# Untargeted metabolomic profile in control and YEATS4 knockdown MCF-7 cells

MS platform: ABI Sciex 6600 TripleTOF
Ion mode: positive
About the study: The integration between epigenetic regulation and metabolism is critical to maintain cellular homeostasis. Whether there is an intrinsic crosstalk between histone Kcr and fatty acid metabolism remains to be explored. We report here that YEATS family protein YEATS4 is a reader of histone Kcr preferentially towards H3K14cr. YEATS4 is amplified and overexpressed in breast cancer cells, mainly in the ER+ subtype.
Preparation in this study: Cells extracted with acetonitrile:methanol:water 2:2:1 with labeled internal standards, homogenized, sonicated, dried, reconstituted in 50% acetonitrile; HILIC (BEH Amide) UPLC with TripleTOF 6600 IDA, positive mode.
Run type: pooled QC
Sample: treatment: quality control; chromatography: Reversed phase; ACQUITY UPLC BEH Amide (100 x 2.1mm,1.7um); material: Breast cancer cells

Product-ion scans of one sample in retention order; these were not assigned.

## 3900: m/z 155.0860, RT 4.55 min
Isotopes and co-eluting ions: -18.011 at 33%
m/z (Th)|Height [%]
41.0402|3.2
42.0228|3.2
43.0263|3.2
54.0344|3.2
56.0508|3.2
56.9741|3.2
68.0480|6.5
71.9441|3.2
81.0482|12.9
82.0559|3.2
90.9650|3.2
92.0553|3.2
95.0621|100.0
96.0691|6.5
109.0790|6.5
113.9510|6.5
137.0758|12.9
155.0858|6.5

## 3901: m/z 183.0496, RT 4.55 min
m/z (Th)|Height [%]
44.0501|50.1
55.9898|13.1
56.9646|19.6
58.0377|13.1
73.0414|37.5
82.0164|13.1
83.0019|13.1
83.9997|19.6
95.0648|13.1
98.9794|13.1
99.9816|19.6
100.9748|100.0
108.0131|32.7
108.9998|56.0
112.0061|26.1
126.0239|81.3
136.0166|19.6
183.0513|19.6

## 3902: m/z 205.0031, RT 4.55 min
m/z (Th)|Height [%]
55.0567|6.4
56.9646|81.6
60.0451|40.5
72.0813|49.8
91.0575|8.6
100.0125|8.6
115.0563|12.5
118.0680|91.1
120.9316|16.4
130.0662|14.1
132.0839|16.5
142.0732|8.6
143.0750|23.5
144.0870|16.2
146.0658|77.4
159.0965|10.7
163.9762|100.0
170.0658|10.7

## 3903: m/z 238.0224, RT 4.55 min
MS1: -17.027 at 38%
m/z (Th)|Height [%]
45.0047|25.0
56.0497|25.0
56.9678|100.0
59.0496|25.0
67.0201|25.0
67.8950|25.0
72.0836|75.0
87.0473|50.0
97.9934|50.0
120.1632|50.0
125.0021|50.0
126.0633|50.0
142.9556|50.0
146.0607|50.0
147.0679|75.0
163.9834|50.0
190.9048|50.0
196.0025|50.0

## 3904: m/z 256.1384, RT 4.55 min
m/z (Th)|Height [%]
44.0529|9.3
45.0349|27.8
54.9015|9.3
56.9699|9.3
60.0821|9.3
60.9590|9.3
70.0707|9.3
72.9381|9.3
82.9993|9.3
86.1019|18.5
98.9780|100.0
154.0793|18.5
154.9423|46.4
169.0885|27.8
172.9516|27.8
176.8920|18.5
214.9624|27.8
215.0984|18.5

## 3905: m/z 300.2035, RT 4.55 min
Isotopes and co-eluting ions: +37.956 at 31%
m/z (Th)|Height [%]
43.0512|7.0
70.0683|100.0
86.0967|13.9
98.9808|27.9
100.9705|13.9
132.1049|13.9
141.1066|27.9
154.9353|27.9
163.9743|13.9
172.9516|20.9
196.9560|20.9
198.9887|13.9
203.1456|13.9
205.0530|13.9
214.9583|43.3
240.9946|20.9
257.9757|13.9
258.9948|13.9

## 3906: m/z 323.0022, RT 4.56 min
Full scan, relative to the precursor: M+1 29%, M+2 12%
m/z (Th)|Height [%]
54.9879|2.2
68.9634|2.2
70.0648|2.2
86.1045|2.2
98.9766|66.7
123.0566|2.2
132.0241|2.2
133.9299|2.2
146.1015|4.3
163.9743|10.8
168.0885|2.2
170.0529|2.2
172.9442|2.2
214.9603|4.3
219.9277|4.3
240.9967|100.0
259.0106|6.5
279.0993|8.7

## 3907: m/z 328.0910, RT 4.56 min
m/z (Th)|Height [%]
54.9869|7.9
98.9766|11.9
120.0800|11.9
128.0721|7.9
152.0658|7.9
163.9707|7.9
169.9925|7.9
172.9479|7.9
183.0075|7.9
196.9461|11.9
198.9689|15.9
214.9665|100.0
227.0264|7.9
232.9706|7.9
236.1345|7.9
240.9924|11.9
242.9446|7.9
270.9770|15.9

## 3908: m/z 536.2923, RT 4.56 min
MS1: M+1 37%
m/z (Th)|Height [%]
70.0695|6.1
86.0967|9.2
132.1081|6.1
147.0697|12.3
155.0875|36.2
171.1212|6.1
201.1315|6.1
214.9624|6.1
221.1047|6.1
240.1706|15.4
268.1781|35.1
281.0584|32.6
337.1991|19.1
355.2117|25.9
373.2339|9.2
415.0594|9.2
518.2714|9.2
536.2908|100.0

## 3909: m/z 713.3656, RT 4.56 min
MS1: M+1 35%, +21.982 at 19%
m/z (Th)|Height [%]
209.1037|11.7
268.1712|11.7
281.0655|11.7
328.1534|23.5
346.1664|11.7
355.2117|11.7
368.2010|11.7
382.2117|11.7
411.1974|17.6
415.0480|11.7
419.2242|11.7
429.2045|100.0
447.2229|23.5
530.2706|52.1
536.3070|17.6
548.2883|17.6
570.3028|11.7
677.3284|79.6

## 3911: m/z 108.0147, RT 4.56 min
m/z (Th)|Height [%]
49.0506|85.7
50.0229|85.7
55.0588|85.7
68.0572|85.7
72.0658|85.7
74.0247|85.7
76.9625|85.7
81.0520|100.0
82.0508|85.7
87.8911|85.7
88.1245|85.7
91.0280|100.0
92.9691|85.7
95.9232|85.7
99.9086|85.7
102.1375|85.7

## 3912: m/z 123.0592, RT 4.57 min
m/z (Th)|Height [%]
41.0285|17.4
42.0347|97.4
44.0146|5.8
46.0611|5.0
51.0238|5.0
52.0245|5.8
53.0390|17.4
54.0333|5.0
54.8952|5.0
56.9699|5.8
78.0364|58.0
80.0505|100.0
81.0444|17.4
82.0559|5.8
95.0635|5.8
107.0687|5.8
119.9230|5.8
123.0613|11.6

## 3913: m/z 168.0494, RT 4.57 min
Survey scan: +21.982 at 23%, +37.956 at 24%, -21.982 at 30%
m/z (Th)|Height [%]
43.0282|100.0
44.0491|40.0
45.0358|20.0
53.0380|20.0
59.0463|80.0
60.9623|20.0
69.0521|20.0
84.9983|40.0
85.9729|40.0
103.0585|60.0
105.0670|40.0
108.0131|60.0
109.0174|40.0
120.0846|100.0
121.0878|60.0
122.0904|80.0
126.0255|60.0
150.0605|40.0

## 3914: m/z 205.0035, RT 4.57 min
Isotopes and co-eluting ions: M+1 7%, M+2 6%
m/z (Th)|Height [%]
55.0578|2.2
56.9656|51.9
60.0462|3.6
72.0836|7.0
85.9937|7.6
97.9934|2.9
100.0083|15.6
118.0680|30.6
120.9332|7.2
132.0871|5.6
134.9484|3.6
142.0698|3.6
143.0800|5.7
144.0820|5.6
146.0624|28.7
163.9743|100.0
170.0639|2.9
181.9899|2.9

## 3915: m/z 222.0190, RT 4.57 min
m/z (Th)|Height [%]
71.9525|2.5
98.9780|100.0
163.9743|6.6

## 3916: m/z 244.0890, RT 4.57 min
m/z (Th)|Height [%]
54.9890|6.8
76.9539|6.8
81.0621|6.8
82.9993|47.6
98.9780|65.8
99.9858|6.8
101.0101|100.0
111.0103|20.5
112.0537|13.7
113.1453|6.8
118.0863|6.8
124.0266|13.7
142.0681|6.8
143.0229|6.8
155.8866|6.8
163.9690|13.7
177.0248|6.8
198.1708|13.7

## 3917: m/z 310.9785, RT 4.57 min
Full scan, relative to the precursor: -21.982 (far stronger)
m/z (Th)|Height [%]
67.0155|33.3
82.9942|33.3
110.9999|33.3
112.0358|33.3
123.0566|33.3
140.9864|33.3
163.9725|100.0
165.9726|66.7
167.0589|33.3
167.9683|33.3
171.0606|33.3
172.0638|33.3
181.0791|33.3
185.0016|33.3
188.0071|66.7
211.9094|33.3
252.0555|33.3
273.0120|33.3

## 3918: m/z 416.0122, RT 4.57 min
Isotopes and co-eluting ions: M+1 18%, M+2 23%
m/z (Th)|Height [%]
86.0967|2.7
120.0816|2.7
129.0569|2.7
163.9725|15.5
165.9708|5.5
166.0939|4.1
168.0485|2.7
257.9757|2.7
271.9611|2.7
273.9649|2.7
288.9924|50.7
289.9966|4.1
290.9931|100.0
291.9888|2.7
292.9839|2.7
307.0085|2.7
309.0162|4.1
414.0208|2.7

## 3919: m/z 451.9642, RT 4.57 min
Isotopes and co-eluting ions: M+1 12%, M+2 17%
m/z (Th)|Height [%]
126.0302|6.8
132.1016|6.8
154.0514|6.8
163.9780|6.8
183.0570|6.8
227.8191|6.8
252.0153|6.8
288.9924|34.0
290.9955|34.0
297.9142|13.6
308.9989|6.8
309.9780|6.8
316.1172|6.8
326.9452|13.6
344.9620|13.6
411.0094|13.6
434.9213|13.6
451.9639|100.0

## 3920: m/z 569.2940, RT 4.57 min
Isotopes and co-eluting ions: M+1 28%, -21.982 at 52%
m/z (Th)|Height [%]
126.0160|33.3
148.0102|33.3
184.0814|66.7
273.0283|33.3
294.9911|33.3
419.9468|33.3
422.2251|66.7
430.1863|33.3
432.9832|66.7
437.9747|100.0
438.2012|33.3
441.3931|33.3
444.0041|33.3
451.9639|66.7
453.8481|33.3
472.8907|33.3
509.0029|33.3
535.7637|33.3

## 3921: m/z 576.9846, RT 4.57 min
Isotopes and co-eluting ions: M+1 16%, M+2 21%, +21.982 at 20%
m/z (Th)|Height [%]
45.0604|2.4
86.0980|2.4
126.0239|2.4
147.0100|2.4
152.9927|2.4
159.0929|2.4
184.0756|2.4
202.0534|2.4
212.9991|2.4
269.9762|2.4
289.0019|4.8
298.1665|2.4
311.1593|2.4
326.9605|4.8
451.9609|100.0
469.9766|7.2
569.2897|4.8
576.9843|16.3

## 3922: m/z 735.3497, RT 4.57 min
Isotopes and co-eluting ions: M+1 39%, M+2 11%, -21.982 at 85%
m/z (Th)|Height [%]
70.0342|4.5
132.1323|4.5
184.0814|4.5
253.0627|4.5
317.9764|4.5
326.9452|4.5
333.0596|4.5
338.3743|4.5
344.6515|4.5
395.0497|9.0
414.0093|9.0
451.9639|22.6
469.9827|9.0
515.9735|9.0
539.0248|9.0
623.0289|9.0
664.0695|9.0
735.3514|100.0

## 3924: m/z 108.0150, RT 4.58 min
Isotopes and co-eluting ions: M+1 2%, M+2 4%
m/z (Th)|Height [%]
40.9798|85.7
42.0328|85.7
45.9057|85.7
47.9543|100.0
51.0117|85.7
52.9663|85.7
54.0777|100.0
57.9156|85.7
62.0168|85.7
63.0436|85.7
64.9718|85.7
67.0971|85.7
72.0561|85.7
75.0791|85.7
78.0226|85.7
78.9302|85.7
90.0731|85.7
92.0525|85.7

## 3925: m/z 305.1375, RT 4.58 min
m/z (Th)|Height [%]
83.0632|16.1
95.0633|21.9
110.0733|64.6
112.0877|64.9
124.0797|25.5
134.0631|15.7
150.0568|100.0
152.0777|17.4
156.0830|26.5
199.0915|27.7
214.1078|23.1
226.1101|35.9
232.1194|35.3
243.1326|44.2
244.1197|27.1
261.1406|25.2
270.0959|72.1
288.1134|13.2

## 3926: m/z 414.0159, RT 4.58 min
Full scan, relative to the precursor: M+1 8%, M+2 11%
m/z (Th)|Height [%]
163.9741|7.6
288.9943|100.0
307.0031|3.1
414.0144|2.1

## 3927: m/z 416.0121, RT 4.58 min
m/z (Th)|Height [%]
85.1032|2.1
120.0829|3.1
163.9741|14.3
165.9705|6.7
166.0936|2.1
168.0464|2.1
207.0154|2.1
243.9287|2.1
271.9584|3.1
273.9715|2.1
288.1086|2.1
288.9967|90.7
290.9879|100.0
292.9883|3.1
307.0130|5.2
309.0034|5.2
414.0058|3.1
416.0128|4.1

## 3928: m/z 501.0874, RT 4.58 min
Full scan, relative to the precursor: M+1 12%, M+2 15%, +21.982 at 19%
m/z (Th)|Height [%]
126.0253|98.7
251.0454|100.0

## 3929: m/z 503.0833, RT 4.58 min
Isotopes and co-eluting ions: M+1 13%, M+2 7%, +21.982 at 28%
m/z (Th)|Height [%]
126.0253|100.0
128.0226|20.9
250.2733|2.6
251.0454|84.2
252.0506|3.9
253.0400|41.6

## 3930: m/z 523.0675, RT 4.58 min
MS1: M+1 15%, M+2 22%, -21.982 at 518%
m/z (Th)|Height [%]
126.0269|2.4
148.0083|100.0
251.0476|2.4
273.0232|58.0
398.0380|32.3

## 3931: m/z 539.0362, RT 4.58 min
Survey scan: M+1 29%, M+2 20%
m/z (Th)|Height [%]
126.0237|2.6
148.0066|6.8
163.9813|15.3
273.0325|9.5
288.9943|48.7
414.0115|100.0
415.0187|2.6

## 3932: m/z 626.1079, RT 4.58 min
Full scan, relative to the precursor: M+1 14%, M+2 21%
m/z (Th)|Height [%]
126.0253|6.3
251.0454|100.0
376.0623|14.9

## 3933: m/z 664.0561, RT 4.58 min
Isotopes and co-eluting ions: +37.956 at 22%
m/z (Th)|Height [%]
126.0300|2.3
251.0454|50.0
288.9895|2.6
376.0651|7.8
414.0144|100.0
476.5215|5.3
539.0500|2.3

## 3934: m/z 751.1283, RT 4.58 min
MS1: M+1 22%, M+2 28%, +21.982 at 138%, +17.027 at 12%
m/z (Th)|Height [%]
126.0269|4.4
251.0454|48.7
376.0651|84.5
414.0087|5.7
501.0875|100.0
626.1187|4.7

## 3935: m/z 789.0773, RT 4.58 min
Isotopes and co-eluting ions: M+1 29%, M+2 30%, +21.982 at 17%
m/z (Th)|Height [%]
251.0520|5.2
376.0705|7.9
414.0201|51.6
476.5276|7.6
501.0844|11.2
539.0305|100.0
539.5266|2.1
601.5275|2.8
626.1081|2.1
664.0540|37.1

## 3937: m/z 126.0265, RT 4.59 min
m/z (Th)|Height [%]
42.0346|2.2
44.0519|100.0
45.0358|2.0
64.9718|4.4

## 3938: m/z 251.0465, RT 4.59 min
m/z (Th)|Height [%]
44.0509|4.0
108.0144|15.0
126.0253|100.0

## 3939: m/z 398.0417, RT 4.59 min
m/z (Th)|Height [%]
108.0144|10.6
126.0253|100.0
148.0083|44.7
273.0162|31.6
288.9991|5.3

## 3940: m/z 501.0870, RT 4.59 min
m/z (Th)|Height [%]
126.0253|100.0
251.0454|97.5

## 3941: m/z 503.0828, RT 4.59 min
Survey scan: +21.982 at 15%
m/z (Th)|Height [%]
126.0237|100.0
127.0259|3.6
128.0226|22.7
251.0454|87.5
252.0484|2.4
253.0400|51.3

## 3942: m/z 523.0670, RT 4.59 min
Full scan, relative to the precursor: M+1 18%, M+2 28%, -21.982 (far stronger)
m/z (Th)|Height [%]
126.0253|3.4
148.0100|100.0
251.0498|2.3
253.0400|2.9
273.0302|54.6
398.0324|26.9

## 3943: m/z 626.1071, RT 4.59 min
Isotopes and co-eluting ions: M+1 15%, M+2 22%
m/z (Th)|Height [%]
126.0253|8.7
251.0476|100.0
376.0678|17.7

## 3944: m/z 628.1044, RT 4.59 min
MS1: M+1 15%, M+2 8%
m/z (Th)|Height [%]
126.0237|11.3
128.0194|2.4
251.0454|100.0
252.0484|3.0
253.0400|42.1
376.0678|12.5
378.0627|16.3

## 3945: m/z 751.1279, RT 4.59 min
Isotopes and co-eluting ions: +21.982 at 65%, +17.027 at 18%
m/z (Th)|Height [%]
126.0253|3.3
251.0454|41.3
253.0400|5.2
376.0678|76.7
501.0875|100.0
626.1116|5.2
751.1314|3.0

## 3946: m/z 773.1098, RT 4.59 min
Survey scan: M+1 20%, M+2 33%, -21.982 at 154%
m/z (Th)|Height [%]
251.0454|4.5
376.0623|4.5
398.0464|16.7
501.0780|5.4
523.0711|100.0
648.0932|4.7
773.1095|4.9

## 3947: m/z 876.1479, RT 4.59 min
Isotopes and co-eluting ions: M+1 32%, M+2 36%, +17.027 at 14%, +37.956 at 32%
m/z (Th)|Height [%]
251.0498|6.4
376.0705|5.3
398.0492|2.8
501.0812|47.7
523.0743|11.4
626.1081|100.0
751.1276|11.2

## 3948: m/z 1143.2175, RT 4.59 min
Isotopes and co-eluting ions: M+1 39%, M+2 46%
m/z (Th)|Height [%]
501.0969|2.6
626.1011|8.7
751.1276|11.6
876.1470|28.5
938.6522|2.8
1001.1709|100.0
1018.1892|3.9
1063.6736|3.6
1126.1908|13.8

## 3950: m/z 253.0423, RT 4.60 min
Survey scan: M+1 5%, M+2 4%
m/z (Th)|Height [%]
44.0519|5.2
108.0145|24.2
110.0100|20.5
126.0270|100.0
127.0308|2.8
128.0227|88.5

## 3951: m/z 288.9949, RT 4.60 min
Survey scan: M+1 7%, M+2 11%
m/z (Th)|Height [%]
56.9645|2.3
108.0159|2.3
126.0238|6.4
128.0227|8.8
163.9742|100.0
181.9860|2.9
288.9945|4.3

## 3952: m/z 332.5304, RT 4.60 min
m/z (Th)|Height [%]
44.0510|2.8
108.0130|11.8
126.0254|100.0
163.9724|22.2
191.0387|2.1
207.0176|2.1
271.9632|2.8
273.0188|3.8
288.9969|96.5
289.9964|9.1
290.9905|2.1
306.9960|3.6

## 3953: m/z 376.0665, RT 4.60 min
m/z (Th)|Height [%]
108.0145|2.6
126.0254|100.0

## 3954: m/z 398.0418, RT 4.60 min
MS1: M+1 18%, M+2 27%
m/z (Th)|Height [%]
86.0979|2.2
108.0130|2.8
126.0254|30.3
132.1032|4.5
148.0084|100.0
273.0141|67.0
288.9969|11.5
291.0265|3.8

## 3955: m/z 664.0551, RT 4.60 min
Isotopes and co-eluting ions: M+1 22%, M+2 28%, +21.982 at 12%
m/z (Th)|Height [%]
148.0050|6.4
273.0141|9.0
288.9993|8.2
414.0204|100.0
476.5157|3.9
539.0342|2.3

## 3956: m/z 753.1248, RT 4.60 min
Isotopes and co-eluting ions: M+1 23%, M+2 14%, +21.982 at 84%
m/z (Th)|Height [%]
121.1047|3.1
158.8146|6.2
194.0006|3.1
251.0456|47.0
252.0620|6.2
253.0424|12.3
288.9993|6.2
376.0654|79.0
377.0635|12.3
378.0630|76.0
414.0147|58.3
501.0910|49.0
501.5473|6.2
502.1045|6.2
503.0812|100.0
539.0244|6.2
626.1016|6.2
628.1111|9.2

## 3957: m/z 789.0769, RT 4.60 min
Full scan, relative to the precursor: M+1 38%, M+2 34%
m/z (Th)|Height [%]
182.0827|2.6
414.0090|50.7
476.5219|13.1
503.0718|2.6
539.0342|100.0
539.5335|3.5
601.5452|4.4
664.0545|39.3
789.0880|3.5

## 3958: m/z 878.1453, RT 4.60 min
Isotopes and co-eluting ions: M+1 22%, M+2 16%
m/z (Th)|Height [%]
126.0270|5.2
251.0411|5.2
376.0763|7.8
378.0493|5.2
414.0233|17.0
501.0785|21.2
502.0919|5.2
503.0812|45.3
528.7858|5.2
539.0342|38.5
564.5945|5.2
626.1051|40.0
627.1112|13.6
628.0970|100.0
664.0545|15.0
740.2408|5.2
753.1246|22.1
789.0682|5.2

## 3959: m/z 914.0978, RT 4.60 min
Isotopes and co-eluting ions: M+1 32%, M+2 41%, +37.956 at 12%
m/z (Th)|Height [%]
182.0827|2.1
183.0853|2.1
414.0176|4.2
501.0910|3.1
503.1001|2.1
539.0440|17.3
601.5383|4.2
626.1191|2.1
628.0900|5.9
664.0581|73.7
726.5662|3.1
753.1169|3.1
758.0229|2.1
787.3755|2.1
789.0682|100.0
914.0968|2.1

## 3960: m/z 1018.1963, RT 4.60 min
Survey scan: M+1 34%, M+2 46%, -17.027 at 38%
m/z (Th)|Height [%]
626.1051|10.7
664.0545|3.2
751.1243|65.2
789.0682|4.7
813.6377|4.0
876.1519|100.0
1001.1672|17.6

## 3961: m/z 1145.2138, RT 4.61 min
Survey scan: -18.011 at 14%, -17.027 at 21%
m/z (Th)|Height [%]
626.1121|3.4
628.1041|3.4
751.1205|14.7
753.1093|6.7
876.1393|22.1
877.1464|8.4
878.1456|35.4
895.1142|18.2
895.6230|6.7
957.6414|12.3
958.1547|6.7
1001.1584|14.2
1002.1636|6.7
1003.1559|100.0
1012.1674|6.7
1020.1821|6.7
1020.6445|6.7
1128.1875|19.3

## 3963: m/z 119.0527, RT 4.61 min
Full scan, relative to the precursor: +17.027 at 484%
m/z (Th)|Height [%]
41.0410|3.0
43.0410|3.0
46.9996|6.0
48.9925|3.0
51.0228|3.0
53.0031|3.0
55.0556|9.0
56.0602|15.0
58.0677|9.0
59.0744|6.0
63.0269|9.0
65.0399|100.0
73.0845|16.1
75.0280|9.0
90.0504|6.0
91.0561|83.2
92.0606|6.0
101.0397|6.0

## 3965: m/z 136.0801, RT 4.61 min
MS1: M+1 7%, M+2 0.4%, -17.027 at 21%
m/z (Th)|Height [%]
65.0399|17.5
77.0389|5.2
91.0561|100.0
107.0526|23.2
117.0653|2.1
119.0396|5.0
